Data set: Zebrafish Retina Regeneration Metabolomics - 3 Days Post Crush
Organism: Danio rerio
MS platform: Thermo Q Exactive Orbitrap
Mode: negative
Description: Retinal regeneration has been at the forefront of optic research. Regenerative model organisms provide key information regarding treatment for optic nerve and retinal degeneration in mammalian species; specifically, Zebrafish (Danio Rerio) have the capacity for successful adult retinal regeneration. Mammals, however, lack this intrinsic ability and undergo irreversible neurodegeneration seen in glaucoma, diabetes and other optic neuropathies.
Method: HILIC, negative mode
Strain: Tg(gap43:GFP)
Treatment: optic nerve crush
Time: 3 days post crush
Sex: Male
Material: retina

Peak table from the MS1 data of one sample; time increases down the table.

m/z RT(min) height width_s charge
169.025 2.98 1.2e5 10 -
187.024 2.98 8.3e4 18 -
233.008 2.98 7.9e4 13 -
135.018 2.99 1.1e5 6 -
401.084 2.99 8.5e4 13 -
135.894 3.01 1.0e6 6 1
374.176 3.01 9.4e4 5 -
182.988 3.03 4.5e5 47 -
116.930 3.03 2.4e5 17 -
116.932 3.03 7.2e4 35 -
101.023 3.05 5.0e5 8 -
132.899 3.05 4.9e5 16 -
334.883 3.05 4.5e5 7 1
180.842 3.05 3.3e5 10 -
362.079 3.05 2.6e5 9 -
121.040 3.05 2.3e5 10 -
154.936 3.05 2.2e5 12 -
253.002 3.05 1.6e5 7 -
352.927 3.05 8.7e4 5 -
135.894 3.06 1.1e6 5 1
152.939 3.06 7.1e5 12 -
212.951 3.06 6.2e5 7 -
150.889 3.06 1.5e5 15 -
229.049 3.06 1.1e5 8 -
193.072 3.06 9.7e4 7 -
155.865 3.06 8.3e4 10 -
210.898 3.06 7.3e4 9 -
116.050 3.06 6.9e4 8 -
214.947 3.06 6.6e4 6 -
95.979 3.06 6.5e4 5 -
157.123 3.08 1.1e6 73 -
174.934 3.08 8.7e5 17 -
234.899 3.08 4.9e5 10 -
132.867 3.08 4.8e5 15 -
186.103 3.08 4.3e5 16 -
202.108 3.08 3.7e5 9 -
178.844 3.08 3.2e5 10 -
195.906 3.08 2.8e5 12 -
253.093 3.08 2.6e5 8 -
165.076 3.08 2.2e5 7 -
179.958 3.08 1.5e5 12 -
245.078 3.08 1.5e5 10 -
188.035 3.08 1.3e5 10 -
225.098 3.08 1.3e5 8 -
153.868 3.08 1.2e5 15 -
281.055 3.08 1.0e5 12 -
196.902 3.08 1.0e5 9 -
138.889 3.08 9.5e4 16 -
529.464 3.08 9.0e4 35 -
155.874 3.08 9.0e4 14 -
235.899 3.08 7.1e4 7 -
173.081 3.08 6.9e4 136 -
201.053 3.08 6.6e4 4 -
288.930 3.10 2.8e5 13 -
294.832 3.10 2.2e5 10 1
316.780 3.10 1.6e5 8 1
192.911 3.10 1.4e5 9 -
163.061 3.10 1.3e5 19 -
176.984 3.10 1.3e5 10 -
234.820 3.10 1.2e5 12 -
136.862 3.10 1.2e5 14 -
130.040 3.10 1.2e5 97 -
200.859 3.10 1.1e5 9 -
218.852 3.10 1.1e5 12 -
312.877 3.10 9.9e4 6 -
323.962 3.10 8.3e4 12 -
196.904 3.10 7.3e4 7 -
196.895 3.10 7.1e4 14 -
259.865 3.10 6.5e4 12 -
183.934 3.12 1.3e6 16 -
232.940 3.12 3.5e5 12 -
134.865 3.12 1.8e5 19 -
285.889 3.12 1.6e5 10 1
116.931 3.12 1.4e5 4 -
165.055 3.12 1.2e5 22 -
134.973 3.12 1.0e5 9 -
68.013 3.12 8.9e4 87 -
338.796 3.12 6.8e4 12 -
217.854 3.13 4.4e5 10 -
251.079 3.13 3.9e5 7 1
130.956 3.13 3.9e5 15 -
258.865 3.13 2.6e5 12 -
214.859 3.13 2.3e5 9 -
201.906 3.13 1.5e5 13 -
169.833 3.13 9.0e4 7 -
164.839 3.13 8.1e4 8 -
180.956 3.13 7.7e4 10 -
156.920 3.13 7.4e4 16 -
148.022 3.13 6.6e4 7 -
160.935 3.15 5.1e5 13 -
161.913 3.15 5.1e5 14 -
99.925 3.15 4.9e5 9 -
97.040 3.15 3.9e5 20 -
215.129 3.15 2.3e5 10 -
163.840 3.15 1.8e5 10 -
139.944 3.15 1.6e5 16 -
158.942 3.15 1.6e5 25 -
165.837 3.15 1.6e5 8 -
167.836 3.15 1.1e5 7 -
238.913 3.15 1.0e5 8 -
213.880 3.15 8.8e4 15 -
134.035 3.15 8.7e4 107 -
162.842 3.15 7.7e4 8 -
257.847 3.15 7.0e4 14 -
144.959 3.15 6.7e4 9 -
135.894 3.17 6.9e5 6 -
256.847 3.17 3.0e5 15 -
310.903 3.17 1.7e5 8 -
172.097 3.17 1.5e5 9 -
340.797 3.17 9.6e4 9 -
138.910 3.17 7.8e4 13 -
181.940 3.17 7.4e4 91 -
290.044 3.19 3.0e5 5 -
132.954 3.19 1.5e5 16 -
184.934 3.19 1.5e5 19 -
292.947 3.19 8.0e4 7 -
292.892 3.19 6.7e4 8 -
134.864 3.20 2.8e5 15 -
175.024 3.20 1.7e5 13 -
184.098 3.20 1.3e5 8 -
190.118 3.22 1.1e6 9 -
165.061 3.22 5.3e5 8 -
200.034 3.22 3.8e5 8 -
170.996 3.22 3.1e5 10 -
277.120 3.22 1.7e5 7 -
202.031 3.22 1.1e5 9 -
222.017 3.22 7.8e4 7 -
136.107 3.24 4.4e5 29 -
294.085 3.24 1.5e5 7 -
246.061 3.24 1.3e5 9 -
164.102 3.24 1.1e5 7 -
215.093 3.24 9.2e4 32 -
146.060 3.24 8.1e4 8 -
325.087 3.24 7.3e4 6 -
145.124 3.24 6.6e4 5 -
936.579 3.26 9.7e5 5 1
101.023 3.26 5.8e5 28 -
912.534 3.26 1.1e5 5 -
234.062 3.27 5.7e5 9 1
98.024 3.27 4.0e5 20 -
131.071 3.27 3.7e5 28 -
150.025 3.27 2.3e5 7 -
374.329 3.27 2.2e5 19 -
172.957 3.29 7.7e5 40 -
148.028 3.29 6.1e5 7 -
174.934 3.29 5.8e5 28 -
99.925 3.29 2.7e5 4 -
232.979 3.29 1.3e5 21 -
254.962 3.29 1.1e5 8 -
110.035 3.29 1.0e5 9 -
172.072 3.29 8.9e4 5 -
198.931 3.29 8.3e4 21 -
173.957 3.29 7.1e4 42 -
154.947 3.29 6.9e4 26 -
131.034 3.31 7.7e5 12 1
211.977 3.31 5.8e5 12 -
186.103 3.31 3.5e5 40 -
312.990 3.31 3.3e5 10 -
190.018 3.31 2.1e5 8 -
329.914 3.31 9.6e4 12 -
272.056 3.31 8.1e4 6 -
252.969 3.31 6.9e4 8 -
346.197 3.33 2.0e5 9 -
165.055 3.33 1.0e5 28 -
864.579 3.34 5.2e5 5 1
113.023 3.34 3.8e5 29 -
132.056 3.34 2.6e5 8 -
892.610 3.34 2.1e5 5 1
259.114 3.34 7.5e4 13 -
71.013 3.36 3.3e5 20 -
220.065 3.36 2.7e5 7 -
195.051 3.36 1.4e5 18 -
162.042 3.36 1.3e5 13 -
212.041 3.36 8.0e4 15 -
223.082 3.36 7.0e4 7 -
151.025 3.38 1.1e6 3 -
132.867 3.38 8.1e5 5 -
181.071 3.38 3.5e5 7 -
150.048 3.38 1.9e5 19 1
121.050 3.38 1.8e5 7 -
270.076 3.38 1.2e5 6 -
157.027 3.38 1.2e5 5 -
134.864 3.40 5.4e5 8 -
97.040 3.40 3.7e5 36 -
234.099 3.40 2.0e5 6 -
285.127 3.40 1.6e5 7 -
294.120 3.40 1.0e5 7 -
156.920 3.40 7.0e4 6 -
328.189 3.40 6.6e4 6 -
99.925 3.41 3.7e5 6 -
161.913 3.41 2.7e5 23 -
232.940 3.41 1.7e5 22 -
256.847 3.41 1.7e5 18 -
174.887 3.43 3.2e5 25 -
121.040 3.43 2.4e5 48 -
818.594 3.43 1.5e5 4 -
251.952 3.45 3.4e5 8 1
310.973 3.45 2.1e5 9 -
248.957 3.45 1.9e5 7 -
173.007 3.45 1.8e5 6 -
